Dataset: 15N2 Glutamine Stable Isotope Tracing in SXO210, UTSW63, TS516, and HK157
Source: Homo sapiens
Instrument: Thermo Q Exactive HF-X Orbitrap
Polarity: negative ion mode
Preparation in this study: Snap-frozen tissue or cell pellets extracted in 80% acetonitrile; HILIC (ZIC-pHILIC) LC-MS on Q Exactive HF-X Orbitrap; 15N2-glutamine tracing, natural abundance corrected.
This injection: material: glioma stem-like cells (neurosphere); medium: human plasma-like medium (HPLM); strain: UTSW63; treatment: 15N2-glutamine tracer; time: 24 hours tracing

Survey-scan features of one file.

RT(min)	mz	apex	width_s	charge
12.84	294.993	3.4e4	18	-
12.84	461.990	3.3e4	9	-
12.90	176.983	3.3e4	32	-
12.90	313.052	3.3e4	11	-
12.92	136.943	2.7e5	37	-
12.92	140.986	4.2e4	11	-
12.92	119.011	3.8e4	11	-
12.92	101.042	3.3e4	7	-
12.94	145.098	2.9e5	21	-
12.94	142.929	1.7e5	39	-
12.94	227.101	1.2e5	22	-
12.94	236.105	3.9e4	107	-
12.94	203.057	3.2e4	13	-
12.96	110.940	1.6e5	46	-
12.96	119.059	5.0e4	32	-
12.96	141.020	4.1e4	26	-
12.98	114.936	3.3e4	85	-
13.02	96.977	4.0e4	48	-
13.04	103.040	4.1e4	74	-
13.04	156.994	3.6e4	112	-
13.06	227.913	6.2e4	40	-
13.08	211.939	6.7e4	30	-
13.08	157.006	4.0e4	101	-
13.10	141.047	4.9e4	18	-
13.10	173.000	3.3e4	91	-
13.11	288.909	5.0e4	63	-
13.13	194.909	6.5e4	54	-
13.13	209.934	5.6e4	118	-
13.15	119.037	4.2e4	15	-
13.15	109.942	3.2e4	94	-
13.17	194.856	4.6e4	7	-
13.17	160.999	4.2e4	18	-
13.17	428.837	3.7e4	33	-
13.19	233.924	5.2e4	99	-
13.19	143.021	3.3e4	28	-
13.23	201.025	2.0e5	403	-
13.23	292.891	6.5e4	124	-
13.23	141.020	4.0e4	27	-
13.23	73.018	4.0e4	146	-
13.25	169.031	3.4e4	37	-
